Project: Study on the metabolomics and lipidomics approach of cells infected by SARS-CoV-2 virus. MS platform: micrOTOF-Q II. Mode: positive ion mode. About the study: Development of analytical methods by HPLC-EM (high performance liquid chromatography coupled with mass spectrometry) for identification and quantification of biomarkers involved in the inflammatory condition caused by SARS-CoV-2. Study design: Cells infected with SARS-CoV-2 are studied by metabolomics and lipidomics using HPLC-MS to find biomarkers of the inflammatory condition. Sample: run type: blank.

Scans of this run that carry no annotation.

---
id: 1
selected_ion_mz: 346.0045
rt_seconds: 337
mz: [95.0698,97.0645,101.9859,103.0421,111.0899,112.1008,116.9559,117.9910,128.9811,130.9663,146.0195,157.0088,162.0149,258.0404,300.0164,302.0222,304.0237,327.1973]
rel: [17,28,8,7,26,25,15,12,12,14,12,10,15,14,12,100,9,11]

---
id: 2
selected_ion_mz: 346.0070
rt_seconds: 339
mz: [97.0696,98.0783,98.8779,98.9714,109.9548,112.0945,113.1102,115.9845,145.0208,169.0316,258.0297,285.0144,300.0325,301.0300,302.0167,303.0146,328.2272,346.0083]
rel: [49,11,7,9,12,84,21,14,12,14,13,6,14,6,100,27,6,11]

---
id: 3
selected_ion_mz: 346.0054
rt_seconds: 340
mz: [97.0703,98.0593,101.9557,112.0998,123.0434,130.9973,132.9508,149.9761,222.0674,243.0265,257.0245,258.0356,260.9867,264.2439,302.0216,303.0237,327.1944,343.0404]
rel: [33,14,16,76,14,23,17,21,14,16,16,34,15,19,100,41,25,14]

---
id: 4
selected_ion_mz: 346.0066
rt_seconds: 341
mz: [86.9430,97.0608,98.0878,99.9442,100.0843,111.0882,112.0981,113.1164,124.9886,137.0545,143.9947,299.0450,302.0134,302.3122,303.0168,312.2431,316.9477,325.8002]
rel: [13,13,8,10,7,17,45,12,7,9,7,12,100,7,24,9,10,9]

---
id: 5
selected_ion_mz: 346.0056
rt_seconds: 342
mz: [95.0565,97.0548,99.0894,99.9485,101.9605,102.0516,111.0841,112.1042,113.1004,114.9733,115.9844,118.9559,157.9680,204.0571,258.0304,274.0627,302.0215,302.1608]
rel: [15,9,13,12,13,21,13,54,16,10,13,12,13,13,13,14,100,14]

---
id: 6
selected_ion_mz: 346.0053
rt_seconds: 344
mz: [97.0703,111.0142,112.0999,113.1083,114.0525,114.9530,115.9793,116.9752,117.9624,258.0231,259.0596,291.1461,300.0229,302.0219,303.0118,321.0121,327.2076,346.0045]
rel: [19,15,41,21,10,9,13,9,12,34,11,9,13,100,9,10,11,16]

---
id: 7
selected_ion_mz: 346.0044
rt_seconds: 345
mz: [82.9331,82.9859,95.0464,97.0748,99.0950,100.9485,110.9930,111.0854,112.0956,119.8951,131.0131,258.0197,258.1076,302.0179,302.1202,303.0256,314.0199,328.2065]
rel: [7,6,9,33,12,12,13,56,53,6,9,14,13,100,11,50,11,12]

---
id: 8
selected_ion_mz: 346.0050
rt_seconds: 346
mz: [97.0792,99.0927,99.9412,101.9589,111.0836,112.0988,113.1014,130.9566,154.0097,176.9715,260.2132,276.0770,286.0725,300.0288,302.0199,303.0041,303.9994,317.9557]
rel: [17,14,14,12,27,58,8,7,11,19,5,10,12,12,100,22,12,5]

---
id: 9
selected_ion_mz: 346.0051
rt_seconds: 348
mz: [62.9302,85.9557,95.0615,97.0674,98.0754,100.9510,111.0900,112.0976,113.0997,153.0072,156.0985,258.0466,268.9695,302.0233,303.0164,304.0216,309.1895,329.2043]
rel: [9,13,9,21,11,12,20,45,9,10,10,26,10,100,12,15,11,10]

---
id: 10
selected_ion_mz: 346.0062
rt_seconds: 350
mz: [97.9676,98.0712,99.9833,111.1181,112.0970,115.9773,116.9797,156.0829,157.0092,182.0160,258.0280,259.0272,284.0321,302.0167,302.1495,303.0270,326.2891,346.0014]
rel: [18,24,13,12,72,14,13,11,21,12,100,27,13,75,12,45,11,19]

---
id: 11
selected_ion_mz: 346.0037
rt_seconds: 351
mz: [97.0746,98.0753,99.0861,101.9520,110.9644,112.0964,114.9889,116.9612,117.9558,144.9884,258.0311,259.0820,279.9838,300.0605,302.0206,303.0274,344.0990,346.0067]
rel: [90,23,21,17,18,100,19,18,25,20,37,20,31,26,94,76,26,40]

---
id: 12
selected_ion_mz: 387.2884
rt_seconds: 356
mz: [97.0620,100.9511,109.0595,111.0363,129.0631,155.0786,271.1995,272.1991,289.0274,289.2152,311.2411,324.0012,325.0869,333.2253,340.6827,347.0268,351.2619,355.0312]
rel: [38,31,59,30,43,40,100,45,34,44,43,48,32,38,52,29,29,47]

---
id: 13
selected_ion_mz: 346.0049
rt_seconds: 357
mz: [57.9224,97.0705,99.0891,100.9631,111.9787,112.1079,113.0952,116.9898,127.0315,130.9651,132.9734,186.0363,258.0217,301.0259,302.0145,303.0301,304.0228,346.0055]
rel: [19,58,13,17,12,100,36,17,17,17,16,18,12,12,94,35,19,12]

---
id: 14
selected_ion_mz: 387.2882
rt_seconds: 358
mz: [92.0545,97.0540,99.0439,101.0729,105.0679,106.0793,109.0637,112.0402,122.1054,273.1770,289.2129,301.9778,323.9957,325.3104,335.9938,355.0135,363.0486,387.2926]
rel: [23,24,23,28,20,17,10,19,24,19,13,24,19,14,16,23,11,100]

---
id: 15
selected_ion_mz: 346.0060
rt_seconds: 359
mz: [95.0581,97.0663,99.0838,99.9417,100.9486,111.0859,112.0954,114.9380,130.9145,258.0164,258.0926,262.8498,300.0178,302.0196,303.0257,303.7755,344.0002,346.0053]
rel: [15,15,24,19,18,32,89,13,11,12,13,10,14,100,25,11,13,15]

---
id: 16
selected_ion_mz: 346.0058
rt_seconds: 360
mz: [89.9350,97.0605,98.9688,111.0921,112.0939,113.1004,115.8684,116.9455,143.9994,156.0987,174.0114,258.0198,259.0257,300.0134,302.0161,322.2386,343.0386,346.0020]
rel: [11,18,14,41,66,23,10,10,15,12,12,31,12,14,100,15,10,27]

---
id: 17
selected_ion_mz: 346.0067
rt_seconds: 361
mz: [97.0734,98.0760,101.9977,111.0991,112.0938,113.1048,119.9810,141.9433,143.9811,212.0420,258.0302,271.8220,281.8947,302.0236,303.0180,305.0278,310.9875,344.3107]
rel: [9,14,11,21,48,17,11,10,11,11,13,9,11,100,8,11,11,10]

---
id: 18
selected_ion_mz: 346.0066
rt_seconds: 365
mz: [97.0753,98.0736,99.0794,99.9360,110.0645,111.0923,112.1003,150.9901,230.0406,258.0396,259.7264,265.1408,276.1558,291.0130,297.8910,302.0201,303.0228,323.8723]
rel: [20,6,6,5,7,28,77,5,7,12,5,5,7,5,6,100,18,8]

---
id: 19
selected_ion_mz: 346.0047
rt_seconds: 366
mz: [95.0585,97.0738,98.0926,99.0902,111.1007,112.0997,148.0016,230.0367,243.0119,258.0220,265.9071,268.0907,284.0484,299.0464,300.0177,302.0139,303.0178,334.3981]
rel: [11,30,14,9,9,63,11,6,8,26,11,5,10,6,8,100,8,13]

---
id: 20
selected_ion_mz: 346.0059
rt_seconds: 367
mz: [97.0732,98.0886,99.0880,99.9772,100.9482,101.9543,110.0817,111.0799,112.0966,113.0987,114.0369,115.9727,116.9916,163.0087,258.0345,302.0139,303.0199,346.0090]
rel: [35,12,13,13,13,10,9,12,8,9,10,12,18,14,32,100,25,28]

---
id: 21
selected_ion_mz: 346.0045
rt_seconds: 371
mz: [91.0517,95.0616,97.0718,99.0829,101.9599,111.0848,112.0921,128.9852,145.9915,146.9541,199.0130,258.0255,259.0168,300.0164,302.0181,303.0306,344.1858,346.0046]
rel: [16,12,26,27,14,39,91,19,12,18,14,20,12,14,100,15,15,14]

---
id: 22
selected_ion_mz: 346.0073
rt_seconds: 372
mz: [95.0527,96.9609,98.0821,99.0822,100.0880,108.9770,111.0927,112.1009,113.9628,115.9668,116.9422,128.9651,258.0214,302.0138,302.1259,303.0206,316.9941,344.0376]
rel: [11,10,17,8,7,11,8,84,8,7,8,10,15,100,10,18,9,9]

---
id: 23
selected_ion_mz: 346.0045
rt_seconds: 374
mz: [97.0750,98.0738,102.9569,111.0976,111.9746,112.1004,113.1027,114.9351,145.9943,155.1041,258.0208,259.0248,262.8305,275.8459,302.0187,303.0099,303.1846,316.0175]
rel: [26,23,8,13,9,41,12,12,16,10,19,9,12,11,100,48,21,11]

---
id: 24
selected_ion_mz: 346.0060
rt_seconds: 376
mz: [96.0574,97.0749,98.9717,101.9681,109.0905,111.0899,112.0965,117.9683,132.9803,186.0443,202.9978,258.0341,264.9533,275.8774,302.0204,303.0296,318.9451,331.2947]
rel: [15,12,13,8,11,24,67,14,11,11,12,21,21,6,100,14,12,7]

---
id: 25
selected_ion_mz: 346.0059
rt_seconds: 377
mz: [98.0798,99.0274,99.0897,100.9516,111.0836,112.0354,112.1024,113.9639,114.9520,133.9940,160.0259,162.9742,258.0307,281.0350,300.0398,302.0166,303.1160,308.2292]
rel: [18,10,24,8,17,10,26,8,8,8,8,11,35,8,14,100,10,8]

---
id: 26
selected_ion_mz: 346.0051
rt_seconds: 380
mz: [97.0668,97.9619,102.9659,110.9335,111.0852,112.0988,112.9724,127.9753,128.9839,258.0314,289.0021,294.1561,302.0122,303.0250,303.1299,304.9043,308.7320,330.1566]
rel: [19,6,12,3,53,56,8,8,8,41,10,10,100,22,15,11,4,10]

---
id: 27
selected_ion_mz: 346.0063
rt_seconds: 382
mz: [97.0725,99.0892,99.9703,100.0771,111.0563,111.1239,112.0987,120.0697,131.0061,155.1116,258.0206,258.1542,259.0338,261.0020,263.0415,302.0122,302.7289,303.0127]
rel: [41,13,12,12,12,13,92,10,13,9,29,8,21,17,9,100,6,32]

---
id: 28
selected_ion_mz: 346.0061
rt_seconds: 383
mz: [67.9340,95.0609,98.0841,99.9750,111.0864,112.1005,128.9446,131.9252,132.9750,156.0779,243.0128,257.0081,258.0264,259.0392,277.0609,299.0635,302.0216,343.8800]
rel: [9,10,22,12,46,42,9,8,14,10,8,7,40,20,8,13,100,6]

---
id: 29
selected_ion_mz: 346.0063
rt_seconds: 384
mz: [97.0781,99.0875,111.0960,111.9687,112.1029,113.1168,113.9731,116.9881,143.1084,143.9875,161.9692,210.0820,256.0343,258.0310,300.8554,302.0185,303.0317,346.0088]
rel: [27,15,26,10,61,13,9,11,9,9,11,11,9,11,9,100,12,15]

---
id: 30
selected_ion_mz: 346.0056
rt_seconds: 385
mz: [97.0711,98.0828,99.0873,111.0816,112.0924,126.9833,130.9972,156.0901,172.0207,230.0262,258.0331,259.0348,285.2182,287.2162,288.8665,302.0131,303.0169,344.0181]
rel: [37,21,25,18,50,19,22,18,20,22,67,21,13,17,14,100,21,17]

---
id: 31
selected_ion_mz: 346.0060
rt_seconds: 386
mz: [110.0642,111.0826,112.0985,112.9862,121.0944,130.9942,164.9656,173.9931,258.0290,275.9966,292.8587,299.0495,302.0190,303.0366,304.0392,313.1814,344.0124,344.2147]
rel: [27,19,89,13,12,11,11,12,18,14,21,12,100,13,11,15,11,18]

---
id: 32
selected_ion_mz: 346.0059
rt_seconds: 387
mz: [96.9514,97.9705,100.9908,101.9540,111.0871,112.0979,113.0961,127.9723,145.9872,148.9969,160.0198,258.0313,262.0213,290.0057,299.0519,302.0192,303.0105,323.1005]
rel: [12,12,12,12,18,30,16,15,12,16,12,44,12,13,17,100,22,13]

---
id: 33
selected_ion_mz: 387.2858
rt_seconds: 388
mz: [97.0524,105.0682,109.0590,135.0752,181.0188,202.1324,245.3012,262.9619,271.1913,280.9717,289.2120,311.0844,328.1989,329.1860,344.0174,385.1560,385.3522,387.2905]
rel: [19,14,21,18,14,20,11,12,25,23,17,12,15,16,17,17,20,100]

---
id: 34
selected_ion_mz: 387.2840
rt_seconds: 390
mz: [97.0520,105.0705,109.0595,129.9969,147.1277,253.2162,270.8735,273.9121,280.0000,292.9076,297.1471,298.0256,302.0424,325.1842,331.1625,347.0039,369.1998,387.2800]
rel: [34,31,53,4,15,19,5,13,10,12,14,16,18,4,11,13,13,100]

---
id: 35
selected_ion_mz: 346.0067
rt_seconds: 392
mz: [84.9510,97.0769,99.9464,100.9517,104.9673,110.9722,111.0916,112.0960,113.9778,128.9757,146.9993,168.9986,258.0242,300.0537,302.0206,303.0151,310.9905,327.0653]
rel: [6,14,9,7,8,9,7,88,8,5,8,7,27,9,100,20,9,9]

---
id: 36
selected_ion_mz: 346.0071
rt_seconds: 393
mz: [95.0514,97.0735,99.0800,111.0904,112.0993,113.0905,114.9638,131.9717,147.9684,258.0223,259.0243,260.0378,292.1797,302.0144,303.0332,328.1424,344.1782,346.0111]
rel: [8,6,10,32,15,5,6,8,5,32,6,14,8,100,18,10,6,25]

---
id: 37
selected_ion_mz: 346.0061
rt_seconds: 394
mz: [90.9441,97.0691,111.0872,112.0984,114.9661,115.9800,155.0191,173.9939,256.0182,258.0377,260.0107,261.0031,289.0524,302.0159,303.0233,313.2129,328.3220,343.0328]
rel: [17,40,20,96,19,29,10,13,13,32,11,15,13,100,24,11,12,14]

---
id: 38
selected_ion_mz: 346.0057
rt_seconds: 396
mz: [97.0750,99.9896,101.9650,107.9487,111.0869,112.0926,132.9879,174.0004,217.0284,243.0021,257.7239,258.0217,259.0418,261.0042,267.1708,280.6939,302.0236,303.0281]
rel: [34,9,7,9,15,58,9,14,12,9,6,42,7,9,9,10,100,24]

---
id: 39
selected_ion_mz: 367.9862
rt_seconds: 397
mz: [119.0806,175.1357,259.2403,264.9788,265.9727,304.0987,304.2307,306.1023,311.1016,317.9923,319.1732,323.9901,325.1494,331.1325,341.7449]
rel: [19,22,6,100,23,11,8,32,21,13,8,26,10,22,11]

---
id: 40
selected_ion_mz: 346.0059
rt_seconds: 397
mz: [98.0722,99.9826,101.0322,101.9597,111.0952,112.0998,130.9557,131.9673,159.9713,230.0309,234.9965,256.0623,258.0224,302.0154,303.0243,303.1255,328.6674,343.9998]
rel: [18,8,10,8,19,88,11,9,9,7,9,10,39,100,13,9,9,9]

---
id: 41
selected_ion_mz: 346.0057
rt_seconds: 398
mz: [97.0698,98.0773,99.0865,111.0893,112.1010,114.9635,127.0873,136.0493,146.0006,179.9906,187.0471,258.0511,300.0080,302.0159,303.0191,307.1862,323.8608,324.2083]
rel: [31,23,23,51,36,8,12,11,11,13,11,19,11,100,39,17,13,12]

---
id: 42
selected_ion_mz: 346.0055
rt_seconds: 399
mz: [95.0579,96.0534,97.0686,99.0889,100.9604,101.9590,112.0976,113.0841,114.0801,115.0115,128.9838,256.0154,257.0425,258.0269,300.8602,302.0189,303.0211,343.9961]
rel: [25,13,35,31,12,20,100,15,12,18,11,24,11,27,12,90,34,12]

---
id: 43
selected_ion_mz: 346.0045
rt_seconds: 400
mz: [94.0541,97.0730,98.0772,99.0968,102.9638,110.9705,111.0970,112.0975,117.0143,127.9701,138.9925,143.1030,258.0270,291.0069,302.0156,303.9078,304.0353,344.2338]
rel: [21,39,14,40,15,12,32,100,13,15,16,15,27,11,90,20,15,12]

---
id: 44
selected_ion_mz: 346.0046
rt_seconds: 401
mz: [110.0836,111.0895,112.1006,113.0935,114.0942,114.9851,116.9873,132.9839,156.0856,258.0245,275.8701,276.0328,302.0203,303.0077,318.0141,330.1775,340.2708,346.0090]
rel: [12,36,100,15,15,11,15,17,17,23,13,17,95,21,11,14,15,28]

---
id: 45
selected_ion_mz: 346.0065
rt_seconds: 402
mz: [97.0678,99.0942,110.0860,111.0774,112.1017,113.1057,117.0071,132.9802,156.0805,186.0010,257.0369,258.0251,259.0394,277.0396,302.0149,303.0304,324.0427,344.0094]
rel: [28,11,8,15,65,14,9,9,12,8,9,27,9,9,100,8,8,8]

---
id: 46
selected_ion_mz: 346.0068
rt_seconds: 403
mz: [97.0708,99.0943,111.0856,112.1045,112.9472,115.9748,122.0247,133.9894,186.9872,248.7972,258.0212,259.0178,276.0699,277.1709,302.0207,303.0202,326.2718,330.9726]
rel: [14,12,22,57,9,17,10,12,10,8,29,9,16,10,100,16,15,15]

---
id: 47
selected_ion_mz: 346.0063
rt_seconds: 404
mz: [97.0712,98.0764,99.0868,111.0830,112.0984,113.1017,115.9692,132.9468,135.9421,143.9924,174.0016,215.0093,258.0336,283.9992,293.2176,302.0133,303.0219,339.8720]
rel: [40,13,9,15,54,14,9,9,10,9,12,9,40,10,14,100,15,11]

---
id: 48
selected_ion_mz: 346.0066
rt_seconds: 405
mz: [94.9594,97.0673,99.0884,100.9479,110.9889,111.0847,112.0972,113.9818,114.9600,131.9738,139.9945,143.9671,166.9829,258.0361,276.0326,302.0211,307.0518,346.0095]
rel: [12,11,15,15,11,33,100,20,13,16,11,16,14,28,13,81,16,28]

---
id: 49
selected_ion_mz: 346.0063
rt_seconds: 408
mz: [97.0741,99.0828,99.9403,101.9604,102.9832,112.0968,113.0898,114.9687,115.9350,127.9841,145.9996,168.9695,258.0269,260.0556,294.2443,301.0159,302.0191,303.0323]
rel: [37,45,17,16,20,64,27,18,15,23,21,16,43,16,16,23,100,31]

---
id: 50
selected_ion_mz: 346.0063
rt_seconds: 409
mz: [97.0726,98.9580,99.0846,110.0624,111.0864,112.0935,116.9773,117.0310,144.9921,153.0134,256.0255,258.0670,259.0185,267.1678,300.0477,302.0143,304.0154,313.2168]
rel: [50,14,31,18,42,63,27,14,15,18,12,14,14,14,16,100,14,20]

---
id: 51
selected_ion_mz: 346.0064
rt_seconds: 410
mz: [95.0572,97.0721,98.0729,111.0862,112.0929,114.1291,138.9654,156.9897,204.0916,258.0264,294.9089,295.1662,302.0161,303.0144,313.2423,320.8922,326.2467,346.0013]
rel: [11,51,13,26,47,16,19,15,15,21,13,13,100,31,12,12,12,15]

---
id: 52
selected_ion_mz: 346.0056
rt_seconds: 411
mz: [95.0598,97.0697,98.0750,99.0866,110.0705,111.0824,112.0965,113.0982,132.9945,258.0199,300.0251,302.0242,303.0645,304.0194,310.0609,322.9505,330.0024,344.0140]
rel: [13,36,10,17,11,39,75,14,12,32,16,100,14,11,14,14,12,23]

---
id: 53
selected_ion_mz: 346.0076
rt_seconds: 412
mz: [97.0681,99.0825,111.0884,112.0979,113.1232,114.0820,115.9814,124.9833,131.0010,257.0482,258.0401,259.0237,273.2117,281.1824,301.1487,302.0229,303.0138,346.0088]
rel: [16,14,13,71,9,6,10,10,8,8,16,8,8,8,7,100,16,8]

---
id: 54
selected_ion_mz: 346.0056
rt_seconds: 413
mz: [95.0573,97.0716,98.0828,99.1039,99.9425,111.0860,112.0960,113.1051,127.9733,143.0229,144.9980,156.0899,258.0383,286.1227,302.0180,303.0298,326.3308,327.0609]
rel: [11,27,19,15,13,24,86,34,16,16,14,16,26,13,100,57,12,15]

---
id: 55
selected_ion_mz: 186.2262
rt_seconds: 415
mz: [93.0260,116.9677,127.0889,128.1285,129.9703,130.1581,140.9087,177.8479]
rel: [21,16,11,21,11,100,6,14]

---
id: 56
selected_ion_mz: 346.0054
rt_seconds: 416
mz: [95.0549,97.0714,111.0967,112.1039,113.9608,114.1398,116.9499,129.9928,141.0098,215.8845,258.0273,259.0329,287.1155,292.2347,297.0518,302.0197,303.0187,313.2144]
rel: [11,20,9,18,11,8,11,9,10,9,11,12,9,9,11,100,12,8]

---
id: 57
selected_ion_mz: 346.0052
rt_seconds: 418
mz: [97.0725,99.0791,100.9519,111.0844,112.0965,114.9675,118.9434,168.0361,256.0288,258.0341,259.0409,261.0054,267.0263,287.0399,299.0554,302.0176,303.0177,346.0063]
rel: [12,17,11,34,87,12,15,10,10,13,17,13,11,12,10,100,12,27]

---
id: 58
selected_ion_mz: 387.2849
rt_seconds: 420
mz: [97.0556,101.0592,105.0738,109.0583,112.0976,130.0530,159.1217,249.8629,271.2190,280.0354,292.0315,335.1777,337.0036,343.2403,346.0930,369.0764,370.2924,387.2882]
rel: [15,16,30,57,14,13,14,16,23,10,15,9,10,12,9,14,12,100]

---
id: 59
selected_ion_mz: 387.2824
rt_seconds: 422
mz: [97.0567,105.0619,109.0741,110.0929,131.0776,147.1237,271.2009,272.2115,274.0433,293.0436,302.0349,324.0009,337.0128,341.9731,344.9061,369.0177,369.8914,370.0222]
rel: [36,40,46,38,35,33,100,34,35,51,35,73,46,43,33,39,40,39]

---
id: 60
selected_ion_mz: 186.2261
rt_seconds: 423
mz: [128.1405,130.1581,131.1583,186.2239]
rel: [8,100,13,21]
